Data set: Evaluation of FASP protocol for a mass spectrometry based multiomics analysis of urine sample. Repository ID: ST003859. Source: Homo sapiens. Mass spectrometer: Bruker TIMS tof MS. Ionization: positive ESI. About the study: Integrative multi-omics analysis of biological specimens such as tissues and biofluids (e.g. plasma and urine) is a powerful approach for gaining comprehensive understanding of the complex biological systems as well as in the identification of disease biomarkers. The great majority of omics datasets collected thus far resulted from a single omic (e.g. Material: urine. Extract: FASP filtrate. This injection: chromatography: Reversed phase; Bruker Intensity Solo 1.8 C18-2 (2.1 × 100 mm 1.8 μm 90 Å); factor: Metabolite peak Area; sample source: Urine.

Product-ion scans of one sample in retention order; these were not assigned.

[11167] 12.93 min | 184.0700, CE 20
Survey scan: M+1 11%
53.0837,13
72.0420,13
72.0794,49
83.9513,13
98.9573,100
168.1781,13
170.2000,13

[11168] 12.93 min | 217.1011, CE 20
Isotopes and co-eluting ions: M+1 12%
55.0526,46
71.0979,14
76.8901,13
137.8767,13
193.9007,13
199.0160,13
200.1593,73
217.1028,100

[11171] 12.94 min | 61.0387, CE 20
40.3671,19
41.0376,100
41.4224,19
50.7039,19
58.1939,19

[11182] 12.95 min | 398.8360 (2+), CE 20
43.0538,39
45.0329,77
55.0539,49
57.0705,100
68.0563,45
71.0832,50
82.0653,53
89.0584,46
107.0823,36
119.0816,36
125.9333,43
136.0813,35
184.0691,90
262.2511,34
264.2599,59
293.1685,35
334.9145,43
362.2548,60

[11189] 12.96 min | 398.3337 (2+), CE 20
43.0536,43
45.0258,22
45.0322,87
56.0496,27
57.0689,100
58.0654,22
60.0783,20
69.0691,29
71.0871,23
73.0270,30
128.9856,23
184.0706,95
251.2331,29
264.2645,58
296.8975,19
318.1043,42
345.1420,27
361.2447,24

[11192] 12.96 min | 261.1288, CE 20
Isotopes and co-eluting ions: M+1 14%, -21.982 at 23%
58.9927,9
94.0732,58
128.1567,9
142.8615,9
240.0066,9
261.1268,100

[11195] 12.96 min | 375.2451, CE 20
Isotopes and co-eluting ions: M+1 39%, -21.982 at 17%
47.9381,3
110.8919,3
145.0619,16
147.9137,3
174.1224,3
210.0221,3
227.0002,3
246.2953,4
249.1053,12
254.8631,15
269.2067,3
284.3503,3
296.1215,53
322.3015,3
332.0840,3
339.3004,3
354.2558,3
375.2451,100

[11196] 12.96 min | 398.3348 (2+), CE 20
43.0537,82
45.0327,99
56.9630,46
57.0698,36
71.0857,37
73.0261,55
147.0809,43
183.0955,47
184.0710,72
209.1117,38
262.2487,37
264.2664,83
265.2684,60
318.1043,100
320.0533,28
339.1187,29
339.2218,59
480.3251,20

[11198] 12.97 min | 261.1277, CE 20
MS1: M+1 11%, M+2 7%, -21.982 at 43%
58.0635,100
144.0569,56
150.1972,11
160.0185,11
185.1254,11
210.0016,11
234.9686,37
261.1259,75

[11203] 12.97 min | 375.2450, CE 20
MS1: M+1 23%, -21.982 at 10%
40.0482,3
44.0494,13
44.0723,3
135.9897,3
184.0708,11
189.1657,10
219.8712,3
223.8523,13
236.2284,18
242.0342,14
284.8136,14
287.3584,15
296.1231,59
296.2090,10
297.1283,13
375.2461,100

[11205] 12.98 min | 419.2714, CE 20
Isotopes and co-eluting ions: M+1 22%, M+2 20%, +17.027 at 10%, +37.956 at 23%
62.9826,44
66.9949,8
110.9717,36
133.0967,34
135.1241,8
171.0604,52
184.0708,45
215.1529,8
284.2588,9
290.2772,55
316.1322,32
317.1725,51
357.7670,8
389.2971,8
401.0790,31
419.2704,100

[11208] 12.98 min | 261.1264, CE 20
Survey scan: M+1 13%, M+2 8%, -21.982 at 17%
93.0686,13
161.0577,100
172.0166,28
221.0579,13
227.8535,13
228.2142,13
241.2354,13

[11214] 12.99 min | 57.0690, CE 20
42.6267,100
53.4876,100

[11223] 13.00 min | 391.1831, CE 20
41.1296,13
43.0545,100
45.3026,13
45.8374,13
54.4204,13
57.0690,63
67.0538,73
68.0567,61
71.5625,13
81.0689,69
131.1669,13
144.4703,13
184.0663,73
259.1642,66
264.2632,55
331.2221,54
335.6495,16
391.1846,73

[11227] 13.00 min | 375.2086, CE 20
43.0217,2
105.0663,12
105.9902,2
120.0682,9
130.1286,2
152.8632,2
169.9664,2
184.0701,8
211.0341,5
223.0205,2
263.2564,4
274.1865,8
274.9988,17
276.0714,7
296.1213,52
297.1277,7
314.1367,9
375.2082,100

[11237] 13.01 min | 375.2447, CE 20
51.0515,3
52.9464,3
57.0678,11
60.0209,3
81.0332,14
123.0419,9
203.0626,15
205.0701,3
224.7514,3
246.8136,3
277.8940,3
289.1407,7
296.1225,93
297.1218,15
371.2634,10
375.2472,100

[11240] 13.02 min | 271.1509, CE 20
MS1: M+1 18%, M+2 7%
58.0619,100
69.0687,77
78.0230,15
80.9463,49
131.0484,59
166.9817,74
178.8832,15
209.9788,15
214.0984,15
254.2439,77
255.2478,75

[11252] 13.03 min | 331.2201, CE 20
57.0693,78
109.9278,41
135.1135,44
174.9363,9
186.9562,9
193.2141,9
198.1282,35
200.8561,9
206.1597,14
241.2675,44
255.0144,43
276.8993,9
294.9263,9
314.2007,30
331.2212,100

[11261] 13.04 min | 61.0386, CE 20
47.6751,100
54.6897,100

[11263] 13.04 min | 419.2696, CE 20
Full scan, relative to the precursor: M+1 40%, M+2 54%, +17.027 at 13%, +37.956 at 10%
110.9701,20
112.9902,18
124.9054,4
155.0098,13
155.7999,4
180.8757,11
184.0708,33
185.0097,13
208.9097,4
225.1852,4
237.8299,4
261.0990,4
279.0113,4
280.1490,16
282.2973,4
311.2887,14
313.0266,4
419.2731,100

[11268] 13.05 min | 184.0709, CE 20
41.0067,15
55.9583,73
84.0799,82
85.9329,15
116.9678,100
152.1606,15
178.1440,15

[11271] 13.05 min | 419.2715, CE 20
46.0357,25
71.0857,14
82.8948,3
88.0412,20
95.0828,7
96.0519,3
98.0478,3
120.0802,14
128.9336,4
170.9944,19
193.0483,13
241.1114,14
280.9521,16
341.2610,45
359.9074,16
360.1786,13
400.1262,15
419.2720,100

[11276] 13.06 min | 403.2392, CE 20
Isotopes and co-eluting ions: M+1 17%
44.0568,93
58.8938,12
59.0145,12
61.8860,12
98.0960,12
98.9818,69
136.9306,35
145.8754,12
146.0501,12
148.9707,12
189.8048,17
229.8126,12
260.2641,12
265.2705,58
305.2126,54
321.1146,51
324.1408,42
403.2381,100

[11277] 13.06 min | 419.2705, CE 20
91.9560,4
120.0788,17
155.0087,14
168.1516,4
170.9982,23
185.0120,17
196.1131,4
199.8061,4
216.8114,4
252.2808,4
267.0878,17
333.1640,16
358.1270,15
369.3495,17
373.8867,5
375.1985,12
403.2382,12
419.2707,100

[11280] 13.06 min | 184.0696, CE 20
44.0213,100
57.9342,47
80.9006,12
139.8901,12

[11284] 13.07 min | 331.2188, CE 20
45.0334,50
48.9181,9
58.9252,8
70.9191,8
88.0084,8
93.9440,8
133.0887,31
183.9491,53
208.9509,14
212.1892,8
223.9086,8
234.1983,8
234.9494,8
238.8927,8
240.8889,8
257.0760,32
286.7299,8
331.2207,100

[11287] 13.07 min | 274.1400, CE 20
41.0380,54
86.0949,58
115.0528,91
129.6306,10
131.7580,10
143.0479,48
158.9708,66
177.1264,35
188.1512,76
189.0533,100
199.8505,12
214.1983,12
274.1404,16

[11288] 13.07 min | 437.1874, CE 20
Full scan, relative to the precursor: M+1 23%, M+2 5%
137.0237,26
155.0092,25
184.0703,14
265.2499,28
269.0084,8
291.1598,12
294.0593,5
296.1222,13
303.1122,20
318.1053,9
334.1639,9
340.2943,18
368.1568,11
371.2625,8
393.2927,26
407.2682,9
419.1194,15
437.1870,100

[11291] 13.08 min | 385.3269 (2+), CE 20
42.7993,9
46.9723,9
48.4706,9
56.0486,60
71.7568,9
80.9742,9
81.5806,9
85.0827,44
184.0690,100
185.0740,58
195.0981,67
236.2357,41
264.2688,79
264.2833,49
281.1999,10
304.0878,39
325.1837,32
387.1886,38

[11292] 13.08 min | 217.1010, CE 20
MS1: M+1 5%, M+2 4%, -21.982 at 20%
55.9333,88
87.0995,16
134.0046,16
143.0833,100
210.0699,16

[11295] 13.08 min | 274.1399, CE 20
50.1548,15
64.9118,15
66.6942,15
70.0652,82
71.0871,43
73.9461,15
80.1515,79
84.8755,15
86.2158,15
86.3647,15
115.0502,36
143.0480,51
159.1129,100
171.0375,82
189.0530,82
191.7345,18
256.2572,28
274.1395,44

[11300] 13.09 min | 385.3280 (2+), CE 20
42.1437,7
45.0321,37
47.9729,7
51.4205,7
58.6456,7
59.1184,7
71.0849,29
73.0271,41
124.9966,33
184.0715,100
202.1304,28
222.9568,35
251.0271,33
264.2660,90
304.1505,25
340.3556,21
346.6132,9
430.3020,37

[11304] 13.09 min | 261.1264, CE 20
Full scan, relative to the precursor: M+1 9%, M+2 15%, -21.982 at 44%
58.0654,86
91.0523,100
96.1105,16
159.9072,16
183.8104,16
183.8275,16
199.9700,76
223.9039,16
247.9408,16
261.1246,52

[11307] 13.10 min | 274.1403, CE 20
41.0378,68
41.4324,33
42.0328,82
43.0534,86
45.3754,61
105.0670,58
115.0526,55
122.0954,67
133.0547,55
133.0982,41
144.0570,100
151.0980,62
152.0888,62
172.1107,61
183.8336,27
189.0524,55
228.8955,59
274.1405,85

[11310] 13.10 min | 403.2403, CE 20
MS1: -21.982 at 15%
71.0835,51
86.1037,64
87.0247,10
105.0393,10
106.9863,38
117.1106,10
118.9650,10
120.1336,10
138.1703,10
148.8518,10
184.0687,24
201.9674,34
214.8902,10
240.2209,10
264.2633,39
280.8654,44
373.1774,20
403.2387,100

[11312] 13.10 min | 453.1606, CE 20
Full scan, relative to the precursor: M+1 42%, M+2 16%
43.0539,100
61.0405,81
86.0262,15
109.8582,15
124.0130,87
133.0276,15
154.9789,84
240.0943,61
244.0036,47
268.2997,15
280.1550,52
313.2632,74
314.6626,23
333.8973,68
337.1582,74
412.1364,63
426.3145,76
453.1600,95

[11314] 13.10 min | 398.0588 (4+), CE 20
55.0551,21
57.0696,86
58.0708,31
61.0397,29
71.0850,43
73.0282,26
124.9979,24
165.0899,35
184.0710,100
192.1823,22
222.0121,28
248.2036,19
264.2648,39
271.1463,22
318.1035,66
320.1184,20
380.3406,22
398.0535,20

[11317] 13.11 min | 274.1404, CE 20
44.4184,12
46.2811,14
49.6275,12
54.5341,12
55.0543,100
57.0697,57
57.9555,12
70.7617,12
81.0619,12
82.3918,12
147.0418,53
155.0335,54
189.0526,82
191.0681,74
214.2366,65
245.1301,53
257.1313,66
274.1383,97

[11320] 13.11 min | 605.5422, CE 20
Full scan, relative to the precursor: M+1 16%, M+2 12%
54.9690,10
57.0687,68
81.0678,78
171.8732,10
184.0723,58
205.1918,22
222.8234,10
255.1799,10
277.0086,39
299.3641,10
322.0256,39
375.3817,43
398.0603,35
495.1151,35
507.3610,45
520.5012,20
540.8259,40
605.5463,100

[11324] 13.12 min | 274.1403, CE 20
41.0389,100
51.9266,17
57.0511,57
57.9340,26
61.0398,83
64.5350,17
68.9868,17
69.0704,63
127.0560,85
137.0793,98
189.0526,76
229.1495,26
246.1911,72
256.2613,46
274.1398,67

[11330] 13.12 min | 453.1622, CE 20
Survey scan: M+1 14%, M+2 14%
40.9614,9
62.0815,6
73.0434,18
80.0659,6
84.0579,6
198.8009,6
202.1144,6
221.1326,30
225.8082,6
227.0716,14
231.9859,6
235.1470,6
236.9797,25
277.0967,14
307.9224,24
343.1649,22
437.2463,11
453.1605,100

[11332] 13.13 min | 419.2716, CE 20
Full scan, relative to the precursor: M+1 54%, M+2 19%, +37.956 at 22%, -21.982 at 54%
43.0539,7
44.0735,13
130.0749,16
152.9935,3
184.0707,13
203.0607,3
213.8593,3
221.0719,3
224.0540,8
265.2475,8
286.1926,3
313.0044,3
315.3166,3
315.7019,3
321.2209,10
334.1551,14
359.2132,6
419.2707,100

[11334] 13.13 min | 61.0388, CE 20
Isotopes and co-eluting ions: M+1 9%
50.6569,100
58.4243,100

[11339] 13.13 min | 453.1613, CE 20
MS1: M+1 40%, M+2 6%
53.9645,6
71.0713,40
145.1133,6
148.0001,27
170.9412,27
181.0503,18
187.1895,10
227.0005,21
244.0950,23
252.9746,18
257.9494,22
285.1040,34
304.3527,18
336.1355,15
339.1565,34
340.1689,24
428.0971,8
453.1630,100

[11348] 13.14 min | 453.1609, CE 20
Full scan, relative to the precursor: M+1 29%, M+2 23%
58.0634,19
79.9337,4
117.9387,4
151.0721,7
163.0726,16
189.0048,14
196.0349,7
210.7653,4
225.0951,30
232.9781,9
269.0779,24
318.6752,17
339.2823,32
373.1598,13
384.8412,17
394.1718,11
436.3542,5
453.1609,100

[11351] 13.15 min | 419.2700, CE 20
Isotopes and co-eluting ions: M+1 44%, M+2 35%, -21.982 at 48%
80.0478,21
81.8904,4
129.1015,4
155.0072,27
157.0125,21
159.8277,4
242.0589,15
256.2456,4
267.2653,18
283.2728,20
302.8387,4
333.1565,17
337.8660,4
341.2574,23
352.8195,4
361.1071,13
383.1257,4
419.2715,100

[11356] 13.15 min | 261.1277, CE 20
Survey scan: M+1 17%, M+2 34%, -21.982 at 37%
138.9510,5
152.8283,5
171.9809,28
234.7374,5
258.2421,5
261.1299,100

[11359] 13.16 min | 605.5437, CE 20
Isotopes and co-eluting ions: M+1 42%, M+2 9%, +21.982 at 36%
43.0534,41
43.9816,9
107.0462,9
123.1116,47
132.0902,9
152.1024,9
167.1035,34
205.0701,9
208.8325,9
209.7557,9
222.0873,9
235.2241,9
280.9521,9
308.2399,9
393.0553,12
438.1901,37
439.1935,51
605.5383,100

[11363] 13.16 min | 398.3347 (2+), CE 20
43.0531,41
45.0330,73
57.0686,30
60.0807,15
71.0839,29
95.0873,17
103.0518,18
121.0631,25
124.9985,34
125.0953,26
137.8819,16
165.0864,15
184.0704,62
194.1879,15
262.2495,31
264.2682,19
318.1045,100
334.0945,17

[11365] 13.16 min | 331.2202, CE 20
41.0401,28
81.0732,5
134.9997,21
144.0399,5
162.0769,5
291.6908,5
298.2556,5
310.3406,5
331.2211,100

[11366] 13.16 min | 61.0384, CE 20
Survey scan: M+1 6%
45.4721,100

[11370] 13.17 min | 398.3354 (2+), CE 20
40.9693,15
41.0384,29
43.0537,26
45.0335,100
57.0688,41
61.0397,56
71.0839,36
85.1005,31
86.0599,18
89.0595,26
115.0513,16
165.0842,26
175.1438,23
184.0710,43
297.2719,20
318.1042,89
318.1452,17
400.3826,21

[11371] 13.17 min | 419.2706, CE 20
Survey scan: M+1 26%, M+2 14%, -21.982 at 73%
56.9513,3
57.0688,17
74.9006,3
125.1146,3
162.0066,11
171.0771,12
180.1856,4
184.0704,22
190.0853,3
203.0696,3
228.1324,5
236.2333,7
263.7265,3
270.1978,3
334.1636,12
419.2710,100

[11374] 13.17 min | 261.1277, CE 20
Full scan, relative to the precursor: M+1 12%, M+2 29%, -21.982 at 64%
55.9343,54
68.9427,54
70.9390,12
123.0051,12
137.0055,47
199.9911,32
201.1324,12
247.8616,12
261.1307,100

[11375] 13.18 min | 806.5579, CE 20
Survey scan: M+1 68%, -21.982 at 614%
124.9953,35
146.9782,19
184.0730,100
185.0739,20
313.2909,26
319.1064,25
552.1545,28
602.0120,26
603.5867,19
623.4927,32
625.5059,53
626.5788,18
649.5051,23
652.5955,31
749.5030,26
772.6649,20
780.5482,20
806.5530,91

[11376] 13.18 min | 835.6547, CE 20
121.1002,23
129.1013,17
146.9782,17
198.0708,24
356.1837,18
369.3259,24
437.1869,21
571.2054,14
578.5090,17
606.5622,17
652.5886,52
653.5400,46
653.5871,32
655.6117,24
722.4319,27
776.5710,18
780.5413,46
835.6508,100

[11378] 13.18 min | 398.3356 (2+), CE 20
41.0380,23
44.0569,25
45.0328,28
45.0418,21
60.0803,20
61.0390,30
71.0846,46
73.0281,18
125.0019,14
184.0695,33
234.9787,12
262.2479,16
271.1507,31
318.1016,100
319.1054,26
321.2071,13
337.1178,14
596.5861,13

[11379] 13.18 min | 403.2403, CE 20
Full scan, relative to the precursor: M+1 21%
118.1572,7
121.8347,7
126.0362,52
144.8862,7
155.0104,23
165.1608,36
184.0728,38
186.1361,7
197.1534,7
215.1299,7
227.7775,7
272.8291,7
278.3396,7
294.7752,7
298.2770,31
300.9176,10
325.1167,11
403.2395,100

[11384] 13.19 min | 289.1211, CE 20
65.9237,26
66.9717,26
90.8980,26
230.2655,26
233.0536,53
259.8889,26
285.1778,26
289.1235,100

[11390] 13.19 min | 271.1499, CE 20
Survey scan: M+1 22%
64.0511,13
69.9259,13
88.9723,13
100.0799,100
103.8955,13
108.8753,13
115.0751,31
121.1000,59
127.9753,13
156.9949,13
172.9522,41
175.1459,52
243.1844,46
254.2447,28
256.9707,13

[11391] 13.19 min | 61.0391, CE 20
43.4516,100
45.8608,100
55.6423,100

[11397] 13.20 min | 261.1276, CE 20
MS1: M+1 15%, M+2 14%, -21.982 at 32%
88.0392,52
106.0598,7
154.8166,7
174.9925,7
182.1266,7
202.1814,7
226.9504,7
238.0359,7
261.1269,100

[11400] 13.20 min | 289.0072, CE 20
42.8569,19
43.6840,19
43.9191,19
54.3694,19
56.0181,19
61.9271,72
67.0644,19
71.0833,87
73.2247,19
74.2816,19
80.5575,19
81.0620,100
92.4510,19
93.3114,19
115.9128,19
201.1432,96
211.0647,66

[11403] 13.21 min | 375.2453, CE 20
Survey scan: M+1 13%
49.9746,1
61.0284,1
62.9803,6
73.9893,1
128.9870,9
131.9277,1
134.8356,1
164.1162,1
189.1546,1
210.0016,1
221.0462,1
264.1913,1
296.1215,100
297.1263,14
309.9841,7
314.1296,8
336.8125,5
375.2461,66

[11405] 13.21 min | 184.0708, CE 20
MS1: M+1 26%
50.9863,18
81.0930,18
98.9575,100
101.0982,18
123.8975,18
134.8429,18
137.9376,18
139.1141,18

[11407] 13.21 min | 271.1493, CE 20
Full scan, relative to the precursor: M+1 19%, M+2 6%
48.9269,16
57.0701,74
62.9778,79
71.0485,95
121.0637,68
130.9975,88
138.0521,16
241.8803,16
254.2398,60
260.2058,16
264.9024,100

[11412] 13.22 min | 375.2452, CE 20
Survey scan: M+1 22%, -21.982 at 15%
44.9901,1
74.9577,1
115.0543,5
141.0376,1
151.8659,6
163.1092,8
187.0980,1
194.9527,1
211.0326,8
247.2286,1
270.2676,1
277.9202,1
286.8472,4
293.9931,1
296.1206,71
297.1273,8
320.3234,6
375.2462,100

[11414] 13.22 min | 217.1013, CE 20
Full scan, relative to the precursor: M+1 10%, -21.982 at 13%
61.0800,100
63.8902,100
87.9141,100
146.8299,100
170.8198,100
174.1452,100
185.7932,100
193.0569,100

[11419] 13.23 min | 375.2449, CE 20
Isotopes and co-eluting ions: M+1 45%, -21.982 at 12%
52.9372,2
60.0431,12
79.0034,2
152.0404,2
152.9431,12
161.0937,5
213.0693,2
240.1625,2
249.1302,2
264.2604,6
281.7905,2
295.9180,3
296.1215,100
296.1501,13
297.1246,9
297.2495,2
336.1290,2
375.2442,62

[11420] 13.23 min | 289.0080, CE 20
55.0532,67
56.6717,16
92.9231,16
104.4216,16
104.9910,16
106.0850,22
106.8902,16
108.9278,16
115.4935,16
130.9999,100
143.1020,16
158.8278,16
173.2234,16
205.3741,16
209.0800,78
227.8345,16
232.8557,16
249.4727,16

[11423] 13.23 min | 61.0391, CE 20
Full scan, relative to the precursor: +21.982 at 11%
52.3170,100
52.7179,100
55.8512,100
56.4069,100

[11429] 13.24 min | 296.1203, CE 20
41.9807,14
43.0186,91
45.1895,14
46.0364,98
48.3656,14
57.0679,45
61.0380,54
68.3603,14
72.6971,14
92.9231,14
98.5948,14
101.0065,14
121.2802,14
129.0692,43
179.1036,86
201.1618,52
239.1212,100
243.2047,31

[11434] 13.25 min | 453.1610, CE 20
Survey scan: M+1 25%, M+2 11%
40.9603,7
59.0485,10
136.9871,7
163.0161,6
166.0609,10
203.0500,12
250.1764,5
266.0620,7
313.2655,14
325.1237,11
332.0530,6
339.2856,7
384.8448,8
385.1900,7
424.2990,12
437.2092,7
439.0425,6
453.1623,100

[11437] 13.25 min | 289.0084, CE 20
42.0326,48
44.0505,55
57.0756,63
58.0632,46
62.9810,38
70.0639,73
105.0686,63
106.0853,100
106.8732,19
107.0481,82
202.0983,22
214.0687,52
215.1784,20
227.1953,74
289.0078,41
